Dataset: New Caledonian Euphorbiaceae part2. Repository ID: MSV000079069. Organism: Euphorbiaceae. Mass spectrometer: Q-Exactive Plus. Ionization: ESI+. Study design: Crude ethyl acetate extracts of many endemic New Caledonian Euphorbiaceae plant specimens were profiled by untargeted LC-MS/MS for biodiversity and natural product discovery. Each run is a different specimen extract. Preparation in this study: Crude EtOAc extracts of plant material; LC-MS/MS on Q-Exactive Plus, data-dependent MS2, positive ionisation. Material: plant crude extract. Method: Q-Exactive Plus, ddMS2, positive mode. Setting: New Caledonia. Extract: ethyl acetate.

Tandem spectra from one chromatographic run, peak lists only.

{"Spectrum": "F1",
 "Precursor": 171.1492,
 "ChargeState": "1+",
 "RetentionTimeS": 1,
 "mz": [171.149,110.026,89.071,83.086,72.045],
 "relInt": [72,4,100,20,86]}

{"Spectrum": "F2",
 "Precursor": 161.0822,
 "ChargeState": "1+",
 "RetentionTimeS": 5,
 "mz": [161.082,134.071,121.064,120.056,119.060,96.045,95.061,93.070,93.045,79.030,68.050,54.035],
 "relInt": [100,28,33,96,12,35,28,6,63,12,46,25]}

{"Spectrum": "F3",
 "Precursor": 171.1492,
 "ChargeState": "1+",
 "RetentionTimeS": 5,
 "mz": [171.149,89.071,83.086,72.045,55.055],
 "relInt": [79,100,11,73,5]}

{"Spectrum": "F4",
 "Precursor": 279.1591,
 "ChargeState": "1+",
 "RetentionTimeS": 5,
 "mz": [266.572,149.023,115.046,65.426,56.210],
 "relInt": [5,100,5,17,4]}

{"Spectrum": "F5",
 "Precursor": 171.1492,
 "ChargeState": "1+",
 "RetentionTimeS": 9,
 "mz": [171.149,89.071,83.086,72.045,55.055],
 "relInt": [84,100,11,62,6]}

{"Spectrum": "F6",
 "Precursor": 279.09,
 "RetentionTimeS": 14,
 "mz": [279.094,149.023,84.085,57.070],
 "relInt": [32,100,4,5]}

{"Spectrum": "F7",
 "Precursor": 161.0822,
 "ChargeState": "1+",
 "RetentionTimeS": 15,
 "mz": [161.082,152.161,140.869,134.071,121.064,120.056,119.086,119.061,105.070,96.045,95.061,93.045,92.050,79.030,69.045,68.050,67.030,54.035],
 "relInt": [100,6,4,18,23,78,8,12,10,19,10,54,11,8,8,35,5,5]}

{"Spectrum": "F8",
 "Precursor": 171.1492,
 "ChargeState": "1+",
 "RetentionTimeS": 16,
 "mz": [171.149,89.071,83.086,72.045],
 "relInt": [74,100,20,67]}

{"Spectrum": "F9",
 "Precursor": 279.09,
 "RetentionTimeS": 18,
 "mz": [279.094,150.027,149.023,113.032,102.965,81.987,65.069,57.071],
 "relInt": [27,5,100,3,3,4,26,9]}

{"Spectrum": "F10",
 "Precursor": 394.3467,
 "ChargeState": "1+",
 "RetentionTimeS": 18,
 "mz": [394.347,148.714,109.369,96.774,94.226,73.582,63.865,61.138,58.991],
 "relInt": [25,5,6,13,5,5,100,5,5]}

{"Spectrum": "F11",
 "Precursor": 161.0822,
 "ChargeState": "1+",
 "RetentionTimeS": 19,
 "mz": [161.082,148.900,134.071,121.064,120.056,119.060,111.055,96.045,95.061,94.040,93.045,92.050,79.030,69.045,68.050,67.030,54.034],
 "relInt": [100,4,27,36,90,25,8,33,21,5,66,9,8,5,41,6,16]}

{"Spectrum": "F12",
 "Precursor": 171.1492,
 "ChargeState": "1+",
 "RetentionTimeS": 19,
 "mz": [171.149,89.071,83.086,82.118,72.045],
 "relInt": [100,90,10,5,69]}

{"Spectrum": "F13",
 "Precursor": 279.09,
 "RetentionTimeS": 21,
 "mz": [279.093,149.023,65.071,65.068,57.071],
 "relInt": [30,100,12,17,7]}

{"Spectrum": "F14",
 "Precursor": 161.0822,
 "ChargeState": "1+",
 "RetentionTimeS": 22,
 "mz": [161.083,134.071,121.064,120.056,119.060,111.055,108.056,107.060,105.070,96.045,95.061,94.053,93.045,92.050,79.030,68.050,67.030,54.035],
 "relInt": [100,11,28,92,26,8,6,5,12,28,12,9,71,7,7,38,6,7]}

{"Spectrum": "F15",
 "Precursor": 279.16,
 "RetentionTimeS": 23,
 "mz": [219.056,150.027,149.024,71.086],
 "relInt": [4,3,100,3]}

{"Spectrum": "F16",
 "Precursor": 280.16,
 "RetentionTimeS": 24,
 "mz": [266.749,198.068,150.027,149.023,120.854,110.903,55.967],
 "relInt": [5,6,11,100,6,6,5]}

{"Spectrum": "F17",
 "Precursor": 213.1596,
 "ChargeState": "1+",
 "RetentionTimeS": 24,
 "mz": [213.160,88.076,70.978,69.065,64.932,64.928],
 "relInt": [8,100,5,5,13,33]}

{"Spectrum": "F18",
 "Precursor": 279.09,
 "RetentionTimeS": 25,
 "mz": [279.093,149.023,74.021,71.086,57.071],
 "relInt": [18,100,3,3,4]}

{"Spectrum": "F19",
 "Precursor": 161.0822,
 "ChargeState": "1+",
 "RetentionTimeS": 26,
 "mz": [161.083,147.034,134.071,133.101,121.064,120.056,119.086,119.061,111.056,105.070,96.045,95.061,93.045,79.030,69.045,68.050,67.030,54.035],
 "relInt": [100,5,18,5,31,99,5,24,8,9,30,22,68,9,5,41,9,9]}

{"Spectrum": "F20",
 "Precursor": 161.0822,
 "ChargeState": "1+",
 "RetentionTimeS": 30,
 "mz": [161.082,147.077,134.071,121.064,120.056,119.085,119.061,105.071,96.045,95.061,93.045,92.050,79.030,69.046,68.050,67.030,66.034,54.034],
 "relInt": [100,6,12,41,82,10,13,7,13,14,58,6,10,8,47,7,7,7]}

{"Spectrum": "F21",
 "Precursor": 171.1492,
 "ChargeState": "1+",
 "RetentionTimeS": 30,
 "mz": [171.149,89.071,83.086,72.045],
 "relInt": [75,100,20,86]}

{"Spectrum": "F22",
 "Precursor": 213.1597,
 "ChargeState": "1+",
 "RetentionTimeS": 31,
 "mz": [213.160,194.532,88.076,66.571,64.992,64.123,64.119,61.145,50.414],
 "relInt": [9,7,100,6,6,82,19,6,7]}

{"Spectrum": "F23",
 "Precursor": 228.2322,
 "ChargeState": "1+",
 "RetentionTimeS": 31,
 "mz": [228.232,175.293,94.468,86.733,84.112,76.233,69.718,67.594,65.817,65.814,56.417,56.101,50.599],
 "relInt": [100,6,6,7,6,6,6,5,22,9,5,6,5]}

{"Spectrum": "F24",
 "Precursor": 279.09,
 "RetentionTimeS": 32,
 "mz": [279.094,219.056,189.847,149.023,57.071],
 "relInt": [25,4,4,100,4]}

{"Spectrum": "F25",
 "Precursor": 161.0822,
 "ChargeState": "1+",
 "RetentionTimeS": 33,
 "mz": [161.082,135.824,134.072,121.063,120.056,119.086,119.061,108.055,105.070,96.045,95.061,94.040,93.045,79.030,68.050,67.030,66.035,54.034],
 "relInt": [100,5,28,32,80,6,23,6,6,20,11,6,79,8,38,8,6,19]}

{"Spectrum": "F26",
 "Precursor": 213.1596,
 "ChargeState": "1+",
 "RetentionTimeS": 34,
 "mz": [213.159,164.911,127.334,88.076,69.303,65.819,65.816,64.226],
 "relInt": [11,6,6,100,5,10,13,6]}

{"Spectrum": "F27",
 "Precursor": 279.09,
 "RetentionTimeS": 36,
 "mz": [279.093,219.057,158.753,149.023,138.802,118.558,101.147,89.266,66.806,65.330,65.327,57.237,51.607],
 "relInt": [26,7,3,100,4,4,4,4,3,8,18,3,4]}

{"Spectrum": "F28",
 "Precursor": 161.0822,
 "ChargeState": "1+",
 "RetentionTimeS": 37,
 "mz": [161.083,134.071,133.101,121.064,120.056,119.085,119.061,107.061,105.070,96.045,95.061,93.045,79.030,69.045,68.050,67.029,54.035],
 "relInt": [100,21,4,28,78,6,20,6,6,33,24,57,8,5,37,5,9]}

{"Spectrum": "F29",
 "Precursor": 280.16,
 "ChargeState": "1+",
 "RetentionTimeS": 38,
 "mz": [274.042,150.027,149.023,114.009,101.951,74.007],
 "relInt": [6,11,100,5,5,5]}

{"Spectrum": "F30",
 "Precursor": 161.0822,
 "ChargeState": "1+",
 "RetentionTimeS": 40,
 "mz": [161.082,134.071,121.064,120.056,119.086,119.060,111.056,108.056,96.044,95.061,93.045,92.050,79.030,69.045,68.050,54.034],
 "relInt": [100,13,23,90,5,19,6,6,27,24,60,5,14,7,33,13]}

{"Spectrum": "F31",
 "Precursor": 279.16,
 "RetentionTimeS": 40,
 "mz": [150.026,149.023,102.029,71.086],
 "relInt": [5,100,4,4]}

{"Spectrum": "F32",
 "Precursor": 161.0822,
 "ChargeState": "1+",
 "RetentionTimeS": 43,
 "mz": [161.082,134.071,133.065,121.064,120.056,119.086,119.061,114.101,111.055,105.070,96.045,95.061,93.045,79.030,69.045,68.050,54.035],
 "relInt": [95,25,6,32,100,10,11,6,8,9,24,10,68,7,9,38,12]}

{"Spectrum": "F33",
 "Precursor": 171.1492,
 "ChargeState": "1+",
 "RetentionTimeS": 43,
 "mz": [171.149,89.071,83.086,72.045,70.055],
 "relInt": [70,100,20,57,4]}

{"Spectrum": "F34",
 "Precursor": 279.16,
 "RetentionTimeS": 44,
 "mz": [150.026,149.023,57.070],
 "relInt": [5,100,4]}

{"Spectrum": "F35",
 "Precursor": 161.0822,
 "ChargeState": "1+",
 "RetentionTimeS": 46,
 "mz": [161.082,134.071,121.064,120.056,119.061,107.061,96.045,95.061,93.045,92.050,79.030,69.045,68.050,67.030,66.035,54.035],
 "relInt": [100,22,24,82,14,6,29,15,65,14,7,3,31,6,4,14]}

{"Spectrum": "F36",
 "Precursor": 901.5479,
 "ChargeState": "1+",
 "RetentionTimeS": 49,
 "mz": [605.237,574.215,573.211,563.227,562.217,555.201,546.220,545.217,535.232,530.225,529.222,527.206,518.227,517.222,500.211,499.211,473.192,69.070],
 "relInt": [13,6,28,5,4,9,21,100,5,5,24,5,7,25,4,26,5,5]}

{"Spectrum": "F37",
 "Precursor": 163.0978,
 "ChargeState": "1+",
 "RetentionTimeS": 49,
 "mz": [163.098,146.071,140.082,136.087,123.079,122.072,121.076,121.064,113.964,97.076,95.061,82.053,82.049,81.045,80.037,55.038,54.035],
 "relInt": [63,4,5,18,6,74,4,8,4,3,6,5,2,84,2,2,100]}

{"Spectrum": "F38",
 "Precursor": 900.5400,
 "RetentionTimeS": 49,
 "mz": [605.239,593.240,573.213,563.228,562.218,561.213,555.203,545.219,535.235,529.224,527.208,518.230,517.224,516.216,501.236,499.213,473.193,69.071],
 "relInt": [12,3,28,5,6,12,8,100,6,23,5,4,31,4,4,25,4,5]}

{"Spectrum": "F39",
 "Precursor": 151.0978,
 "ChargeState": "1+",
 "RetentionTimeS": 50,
 "mz": [151.098,146.982,138.951,135.928,128.971,120.941,120.024,117.917,111.079,110.072,105.917,102.930,90.948,72.938,70.942,69.935,68.943,61.011],
 "relInt": [17,15,12,23,16,44,6,5,14,6,8,11,8,21,6,10,8,100]}

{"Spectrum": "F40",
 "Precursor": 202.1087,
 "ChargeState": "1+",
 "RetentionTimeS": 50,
 "mz": [197.892,180.888,179.954,178.958,159.117,155.975,150.951,145.102,134.920,114.957,111.969,102.092,90.948,72.938,71.930,62.019,61.011,55.935],
 "relInt": [4,4,92,10,4,5,27,6,4,11,34,5,5,15,6,32,100,15]}

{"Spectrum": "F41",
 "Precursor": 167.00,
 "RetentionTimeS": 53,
 "mz": [157.011,152.930,150.951,143.967,142.967,141.016,139.000,134.920,116.909,115.964,114.986,90.948,79.022,78.014,71.930,62.991,62.019,61.011],
 "relInt": [100,24,11,15,55,17,19,94,19,12,11,16,55,19,10,9,8,32]}

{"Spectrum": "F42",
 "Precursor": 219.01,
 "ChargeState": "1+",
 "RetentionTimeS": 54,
 "mz": [219.010,200.999,196.957,192.962,178.946,174.952,168.961,159.007,158.014,157.011,152.967,150.951,140.996,139.000,134.956,133.959,79.022,61.011],
 "relInt": [10,6,7,68,8,9,6,100,13,57,20,32,3,5,50,4,5,24]}

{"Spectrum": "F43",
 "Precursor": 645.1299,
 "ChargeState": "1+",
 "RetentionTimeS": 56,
 "mz": [451.051,275.018,239.018,221.008,213.039,185.044,167.034,153.018,149.023,139.039,127.039,125.023,109.029,99.044,97.029,85.029,81.034,69.034],
 "relInt": [11,6,25,100,14,28,23,10,6,8,11,10,55,7,7,8,76,11]}

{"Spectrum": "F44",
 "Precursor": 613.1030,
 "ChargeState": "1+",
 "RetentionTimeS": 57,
 "mz": [451.050,303.013,239.019,221.008,213.039,185.045,167.034,153.018,149.024,139.040,127.039,125.023,111.044,109.029,97.029,85.029,81.034,69.034],
 "relInt": [8,5,22,100,8,22,19,9,6,10,9,11,5,51,5,7,70,12]}

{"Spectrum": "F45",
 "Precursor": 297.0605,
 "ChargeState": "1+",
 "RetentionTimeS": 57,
 "mz": [236.984,233.045,223.024,215.033,207.029,205.049,193.049,192.962,191.034,183.029,181.013,179.034,177.055,159.044,154.021,153.018,127.039,69.034],
 "relInt": [3,6,3,2,4,9,2,3,4,3,4,4,2,2,4,100,12,24]}

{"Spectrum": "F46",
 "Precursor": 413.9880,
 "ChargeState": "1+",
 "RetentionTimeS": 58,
 "mz": [308.971,307.961,266.959,265.950,259.961,242.958,241.951,225.956,224.948,177.956,159.945,153.018,114.947,105.936,89.940,79.022,69.034,55.935],
 "relInt": [4,19,27,45,4,18,29,4,40,29,7,100,4,5,8,6,4,4]}

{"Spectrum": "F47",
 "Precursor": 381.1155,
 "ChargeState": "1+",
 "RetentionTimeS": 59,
 "mz": [381.116,331.250,293.012,280.002,240.980,239.000,237.992,234.990,232.997,224.985,222.969,153.018,137.060,60.055],
 "relInt": [100,4,6,24,6,7,21,8,5,15,6,9,4,4]}

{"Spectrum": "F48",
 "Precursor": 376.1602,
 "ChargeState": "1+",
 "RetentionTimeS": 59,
 "mz": [179.070,167.070,151.075,149.060,148.048,147.044,145.050,137.060,135.044,127.039,119.049,109.029,107.049,99.044,97.029,91.039,85.029,69.034],
 "relInt": [65,49,12,21,6,100,9,20,24,11,30,4,6,4,12,4,43,5]}

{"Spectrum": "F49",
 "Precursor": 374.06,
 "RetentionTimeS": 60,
 "mz": [368.990,310.985,292.974,278.959,266.959,242.958,224.948,198.969,154.022,153.018,143.034,127.039,125.023,85.029],
 "relInt": [2,2,7,3,15,5,11,2,6,100,4,2,2,5]}

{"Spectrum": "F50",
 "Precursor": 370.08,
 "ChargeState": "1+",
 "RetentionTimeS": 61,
 "mz": [370.083,319.932,255.229,236.998,224.949,212.998,191.072,153.019,96.881,64.966],
 "relInt": [100,9,9,13,39,11,9,45,8,57]}

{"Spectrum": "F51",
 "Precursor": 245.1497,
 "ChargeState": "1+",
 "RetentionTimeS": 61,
 "mz": [228.159,210.113,185.964,182.118,167.954,131.118,115.095,115.039,114.092,114.055,100.076,97.065,96.081,87.045,72.081,71.086,69.071,64.009],
 "relInt": [3,12,4,6,3,4,4,3,100,9,8,5,12,4,5,3,4,3]}

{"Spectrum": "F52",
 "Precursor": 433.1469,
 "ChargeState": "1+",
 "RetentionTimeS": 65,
 "mz": [433.146,175.036,170.665,141.509,98.498,93.320,69.551,65.174,64.859,53.872,52.722],
 "relInt": [100,85,5,6,5,5,6,33,5,5,6]}

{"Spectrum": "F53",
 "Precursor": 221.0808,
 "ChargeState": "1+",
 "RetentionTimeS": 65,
 "mz": [204.074,203.070,193.963,188.047,176.079,175.075,172.052,163.075,162.063,161.060,160.052,149.060,147.080,134.956,131.050,62.019,61.011],
 "relInt": [3,32,3,4,3,33,12,3,6,100,3,3,5,3,3,5,3]}

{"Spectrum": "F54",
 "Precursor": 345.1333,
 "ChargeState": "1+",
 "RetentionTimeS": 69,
 "mz": [294.087,265.086,253.086,225.091,221.059,191.070,175.075,161.060,153.018,138.063,137.060,64.037],
 "relInt": [2,6,6,2,2,3,2,2,16,6,100,18]}

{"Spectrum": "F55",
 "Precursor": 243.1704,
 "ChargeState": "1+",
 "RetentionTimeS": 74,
 "mz": [208.133,131.118,115.095,114.092,113.060,85.065,84.960,67.055],
 "relInt": [3,12,5,100,21,29,3,4]}

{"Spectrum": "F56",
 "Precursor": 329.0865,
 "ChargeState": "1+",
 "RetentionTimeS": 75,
 "mz": [154.021,153.018,127.039,97.029,89.060,69.034],
 "relInt": [3,100,6,10,4,18]}

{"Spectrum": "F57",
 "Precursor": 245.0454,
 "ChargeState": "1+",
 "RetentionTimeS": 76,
 "mz": [230.907,212.897,185.964,185.005,184.970,184.932,167.953,166.995,159.009,158.001,157.011,150.951,149.943,134.920,114.091,109.026,88.953,61.011],
 "relInt": [13,13,98,34,19,12,64,43,100,6,16,13,16,19,15,16,12,13]}

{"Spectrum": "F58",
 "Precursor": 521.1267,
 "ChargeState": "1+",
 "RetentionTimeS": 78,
 "mz": [521.127,491.113,490.106,338.056,337.053,207.063,206.055,192.003,191.031,153.018],
 "relInt": [55,2,2,2,27,51,100,3,6,2]}

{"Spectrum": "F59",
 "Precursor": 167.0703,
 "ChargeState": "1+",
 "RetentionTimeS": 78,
 "mz": [167.070,157.011,152.930,152.047,151.039,141.055,137.060,134.920,134.036,124.053,123.044,107.050,106.042,95.050,79.055,79.022,78.047,61.011],
 "relInt": [100,2,1,4,2,1,1,3,1,4,10,1,3,1,2,1,3,1]}

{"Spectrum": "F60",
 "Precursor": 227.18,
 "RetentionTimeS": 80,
 "mz": [209.165,177.055,167.070,167.004,149.060,121.065,101.116,100.112,83.086,55.055],
 "relInt": [14,6,28,2,5,3,5,100,5,4]}

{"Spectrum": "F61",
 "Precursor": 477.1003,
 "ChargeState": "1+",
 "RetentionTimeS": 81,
 "mz": [477.100,428.483,382.232,337.052,320.061,288.346,243.167,222.011,221.008,205.046,162.029,153.018,91.862],
 "relInt": [100,7,6,9,6,6,6,8,85,8,61,24,5]}

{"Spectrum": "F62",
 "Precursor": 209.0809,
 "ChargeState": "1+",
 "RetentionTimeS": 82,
 "mz": [209.081,203.938,194.058,191.070,185.928,178.058,177.055,159.044,149.060,145.028,131.049,121.065,107.050,106.042,103.055,93.070,93.034,91.055],
 "relInt": [23,18,6,7,7,9,100,20,70,7,20,39,9,14,11,8,8,7]}

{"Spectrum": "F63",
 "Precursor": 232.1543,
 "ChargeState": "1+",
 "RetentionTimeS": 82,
 "mz": [215.147,214.144,132.102,115.095,115.076,114.092,101.060,97.065,96.081,83.050,69.071,55.055],
 "relInt": [2,26,18,5,3,100,5,2,5,2,4,5]}

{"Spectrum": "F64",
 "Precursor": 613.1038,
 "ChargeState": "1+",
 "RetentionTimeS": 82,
 "mz": [451.049,239.018,222.012,221.008,193.013,185.044,177.018,167.034,153.019,149.023,139.039,127.039,125.024,109.029,97.029,81.034,69.034,65.096],
 "relInt": [2,11,6,100,2,15,8,16,3,4,4,6,3,8,2,8,7,7]}

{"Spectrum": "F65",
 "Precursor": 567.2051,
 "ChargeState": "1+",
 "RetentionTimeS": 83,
 "mz": [567.207,307.115,294.103,293.099,279.084,266.076,249.073,206.050,205.047],
 "relInt": [8,30,3,28,10,5,4,6,100]}

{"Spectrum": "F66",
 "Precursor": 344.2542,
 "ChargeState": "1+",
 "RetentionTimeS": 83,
 "mz": [327.226,326.243,244.202,228.179,228.159,227.175,214.143,131.118,115.095,114.092,96.081,89.060,69.070],
 "relInt": [10,14,13,2,13,34,3,19,3,100,6,5,2]}

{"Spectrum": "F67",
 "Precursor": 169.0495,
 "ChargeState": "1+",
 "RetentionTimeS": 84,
 "mz": [169.049,155.034,154.026,142.058,141.055,134.920,127.040,126.031,111.044,111.008,109.029,81.034,61.011],
 "relInt": [36,18,4,5,100,3,4,18,3,2,28,5,2]}

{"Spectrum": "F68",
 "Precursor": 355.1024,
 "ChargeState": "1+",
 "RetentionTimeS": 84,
 "mz": [319.082,301.070,289.070,283.060,273.076,271.060,260.064,259.060,255.066,245.081,236.063,235.060,231.065,217.049,206.053,205.049,193.049,85.029],
 "relInt": [3,12,3,15,4,19,3,37,6,16,7,88,23,9,7,100,7,4]}

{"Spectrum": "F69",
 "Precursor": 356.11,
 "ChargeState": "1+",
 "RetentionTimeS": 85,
 "mz": [302.073,301.070,284.064,283.060,272.064,271.060,260.063,259.060,255.065,245.081,236.063,235.060,232.068,231.065,217.049,206.053,205.049,193.050],
 "relInt": [5,11,4,14,5,19,9,29,5,17,21,83,6,22,10,22,100,4]}

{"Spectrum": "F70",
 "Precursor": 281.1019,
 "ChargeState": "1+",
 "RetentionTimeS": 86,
 "mz": [263.091,235.096,234.088,221.080,220.073,219.065,209.081,206.057,204.078,192.078,191.070,181.086,178.062,176.083,153.018,81.034,63.911,55.019],
 "relInt": [29,21,21,68,28,18,12,18,39,18,33,18,13,14,27,100,23,14]}

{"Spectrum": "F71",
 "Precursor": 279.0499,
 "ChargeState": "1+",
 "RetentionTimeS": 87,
 "mz": [279.050,261.040,243.028,235.024,233.045,217.050,215.034,207.029,205.049,187.039,183.029,181.013,177.055,159.044,153.018,149.023,109.029,81.034],
 "relInt": [13,13,11,16,32,8,21,7,38,8,9,29,14,20,100,18,17,8]}

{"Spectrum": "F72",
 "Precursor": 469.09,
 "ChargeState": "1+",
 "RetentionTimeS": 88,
 "mz": [155.023,154.022,153.018],
 "relInt": [13,49,100]}

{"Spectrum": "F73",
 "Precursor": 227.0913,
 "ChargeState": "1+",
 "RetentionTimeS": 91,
 "mz": [209.081,177.054,168.073,167.070,159.044,149.060,140.047,137.060,131.049,121.065,107.049,103.055,93.070],
 "relInt": [2,22,7,100,5,17,2,7,5,11,3,3,3]}

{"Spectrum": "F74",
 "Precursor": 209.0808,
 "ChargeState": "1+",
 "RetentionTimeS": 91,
 "mz": [209.081,203.938,194.057,191.070,185.928,178.058,177.055,159.044,149.060,145.028,138.068,131.049,121.065,107.049,106.042,103.054,93.070,93.034],
 "relInt": [25,18,8,7,7,9,100,23,58,6,8,22,33,6,9,13,6,5]}
